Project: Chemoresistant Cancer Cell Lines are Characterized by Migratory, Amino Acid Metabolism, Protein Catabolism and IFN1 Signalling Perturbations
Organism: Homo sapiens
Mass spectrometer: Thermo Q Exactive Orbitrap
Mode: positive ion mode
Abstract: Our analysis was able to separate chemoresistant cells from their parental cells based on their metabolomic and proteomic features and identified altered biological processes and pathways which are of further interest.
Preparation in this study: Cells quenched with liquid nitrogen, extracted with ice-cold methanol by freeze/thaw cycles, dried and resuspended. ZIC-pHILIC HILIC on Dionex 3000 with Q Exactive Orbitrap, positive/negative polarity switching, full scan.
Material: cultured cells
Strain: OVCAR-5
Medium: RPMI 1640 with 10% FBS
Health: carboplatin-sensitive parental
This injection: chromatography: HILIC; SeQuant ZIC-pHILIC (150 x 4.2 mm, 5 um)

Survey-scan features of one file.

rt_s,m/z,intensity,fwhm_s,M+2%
950,1083.7579,1.8e6,24,-
950,341.8857,1.4e6,56,-
950,634.8524,1.3e6,41,-
950,959.7584,1.1e6,8,-
950,854.2946,1.0e6,34,-
950,958.2844,9.4e5,17,-
950,363.2448,9.0e5,12,-
950,623.8294,8.9e5,9,-
950,95.8678,6.0e5,13,-
950,677.8148,6.0e5,18,-
950,811.8028,2.9e6,34,-
950,1158.7242,2.7e6,33,-
950,979.7672,2.5e6,31,-
950,1053.2601,1.1e6,35,-
950,342.8862,1.1e6,28,-
950,832.8148,9.9e5,25,-
950,980.2676,9.4e5,9,-
950,1190.2255,7.7e5,14,-
950,1064.2511,7.7e5,28,-
950,1169.7071,6.7e5,7,-
950,820.8204,6.6e5,5,-
950,444.9062,6.2e5,14,-
950,114.5309,5.8e5,38,-
951,1010.7682,3.2e6,34,-
951,128.9717,2.8e6,7,-
951,128.9385,2.6e6,5,-
951,1189.7235,1.8e6,32,-
951,1031.7800,1.6e6,38,-
951,843.3040,1.5e6,29,-
951,145.0039,1.4e6,13,-
951,1231.7127,1.4e6,32,-
951,1262.7139,1.4e6,21,-
951,144.9626,1.2e6,14,-
951,804.7562,1.1e6,40,-
951,431.9354,7.0e5,14,-
951,104.0083,6.6e5,45,-
951,340.8630,5.8e5,53,-
952,530.8283,3.1e6,53,-
952,957.7856,2.9e6,31,-
952,937.7771,2.5e6,24,-
952,1242.7076,2.4e6,34,-
952,1180.7042,1.2e6,32,-
952,126.3050,5.9e5,36,-
952,402.8543,5.7e5,14,-
953,128.9635,3.3e6,57,-
953,895.7848,2.9e6,34,-
953,999.7761,2.3e6,32,-
953,465.8870,1.7e6,45,-
953,144.9938,1.6e6,12,-
953,864.7848,1.5e6,12,-
953,720.7753,1.4e6,24,-
953,927.2861,1.3e6,23,-
953,88.9789,1.3e6,14,-
953,780.8277,1.2e6,11,-
953,1096.7224,1.1e6,31,-
953,1000.2776,9.1e5,17,-
953,581.8394,7.0e5,12,-
954,658.7745,2.0e6,34,-
954,759.3218,1.7e6,17,-
954,801.3126,1.6e6,22,-
954,161.1285,1.2e6,13,-
954,1054.7586,1.1e6,33,-
954,874.3040,1.1e6,35,-
954,1138.7387,9.8e5,35,-
954,86.5361,9.0e5,5,-
954,413.8604,8.3e5,35,-
954,917.7667,8.0e5,12,-
954,1264.6894,7.8e5,14,-
954,633.3495,7.3e5,15,-
954,464.8580,6.2e5,28,-
954,116.9734,5.9e5,38,-
955,698.7937,3.2e6,37,-
955,727.8209,3.0e6,35,-
955,1063.7496,2.9e6,24,-
955,1041.7684,2.1e6,26,-
955,404.2328,1.9e6,43,-
955,1106.2421,1.1e6,14,-
955,1179.2340,1.0e6,23,-
955,447.8499,9.0e5,43,-
955,833.7854,8.5e5,14,-
955,107.6420,6.3e5,22,-
956,130.9579,2.8e6,63,-
956,1094.7512,2.8e6,33,-
956,760.7923,2.3e6,34,-
956,1178.7343,2.1e6,24,-
956,636.7916,2.1e6,36,-
956,643.8385,1.8e6,34,-
956,863.8150,1.5e6,39,-
956,487.8695,1.2e6,43,-
956,359.9224,1.2e6,43,-
956,1032.7648,1.2e6,30,-
956,969.2761,1.1e6,30,-
956,144.9978,1.1e6,24,-
956,579.8658,1.1e6,24,-
956,168.9313,7.1e5,14,-
956,275.9397,6.9e5,51,-
956,1085.7318,6.1e5,10,-
957,915.7951,3.2e6,33,-
957,853.7931,3.0e6,31,-
957,685.8288,2.7e6,35,-
957,779.8331,2.3e6,38,-
957,275.9138,1.8e6,45,-
957,601.8484,1.7e6,24,-
957,928.7584,1.7e6,33,-
957,169.9495,1.5e6,52,-
957,1125.7479,1.5e6,9,-
957,403.8859,1.2e6,27,-
957,1209.7312,9.0e5,34,-
957,466.8427,8.0e5,21,-
957,1000.7773,7.2e5,8,-
958,1012.7387,1.1e6,33,-
958,1148.2342,7.9e5,18,-
958,610.9168,6.5e5,25,-
959,663.8477,3.7e6,38,-
959,873.8035,3.7e6,37,-
959,144.9938,1.7e6,5,-
959,886.7970,1.4e6,30,-
959,382.9048,1.3e6,46,-
959,770.3129,1.2e6,25,-
959,98.3106,9.3e5,39,-
959,1034.7177,7.4e5,8,-
959,656.8337,7.4e5,11,-
960,1105.7410,2.2e6,35,-
960,748.3306,1.5e6,29,-
960,398.8853,1.5e6,21,-
960,885.2950,1.4e6,36,-
960,875.7763,9.9e5,6,-
960,927.7874,9.2e5,24,-
960,1137.2427,8.9e5,25,-
960,144.9362,6.6e5,15,-
960,1159.7198,6.4e5,13,-
960,393.8645,6.2e5,9,-
960,990.7591,3.2e6,34,-
960,1074.7409,2.9e6,36,-
960,782.7746,2.0e6,34,-
960,844.7731,1.3e6,33,-
960,250.1607,1.1e6,24,-
960,696.8194,1.1e6,13,-
960,749.8040,8.2e5,18,-
960,938.2774,7.8e5,7,-
960,820.8194,7.3e5,6,-
961,105.0425,3.1e6,71,-
961,1021.7593,1.9e6,32,-
961,147.9982,1.5e6,45,-
961,314.9031,1.3e6,25,-
961,571.8511,1.2e6,47,-
961,320.9046,1.2e6,51,-
961,128.9741,1.2e6,7,-
961,373.7340,1.2e6,40,-
961,823.7971,1.2e6,33,-
961,559.8565,1.0e6,36,-
961,443.9055,9.6e5,39,-
961,86.5366,8.8e5,18,-
961,274.8975,8.7e5,59,-
961,168.9207,5.7e5,13,-
962,381.9042,2.1e6,57,-
962,1167.7405,1.1e6,30,-
962,425.8682,8.3e5,50,-
963,128.9395,1.7e6,7,-
963,572.8522,8.5e5,23,-
963,404.8871,8.3e5,50,-
963,253.9321,6.9e5,40,-
963,233.9275,6.3e5,17,-
965,128.9439,2.4e6,55,-
965,128.9919,1.1e6,17,-
965,146.9684,7.2e5,5,-
965,145.0283,6.7e5,18,-
966,104.1071,5.6e5,29,-
967,955.7628,1.3e6,13,-
967,1070.7449,1.1e6,13,-
967,1123.7266,8.3e5,17,-
968,398.8401,1.9e6,18,-
968,787.7989,1.7e6,7,-
968,829.7912,1.5e6,14,-
968,650.8361,1.1e6,20,-
968,997.7535,8.8e5,14,-
968,438.8328,7.4e5,23,-
968,714.8092,7.3e5,10,-
968,1146.6917,6.2e5,5,-
969,248.9123,3.9e6,15,-
969,942.7517,2.1e6,16,-
969,1172.7196,2.1e6,13,-
969,128.9363,2.0e6,5,-
969,292.8759,1.9e6,14,-
969,902.7824,1.5e6,10,-
969,144.9628,1.4e6,4,-
969,628.8054,1.4e6,14,-
969,745.8096,1.1e6,20,-
969,726.7825,1.1e6,11,-
969,871.7811,1.0e6,8,-
969,1081.7344,8.4e5,5,-
969,756.7994,7.8e5,10,-
969,452.8541,7.7e5,8,-
969,588.7880,6.3e5,13,-
970,438.8593,3.6e6,15,-
970,1004.7535,2.8e6,14,-
970,394.8947,2.8e6,13,-
970,478.8777,2.8e6,14,-
970,860.7883,1.9e6,13,-
970,482.8226,1.9e6,15,-
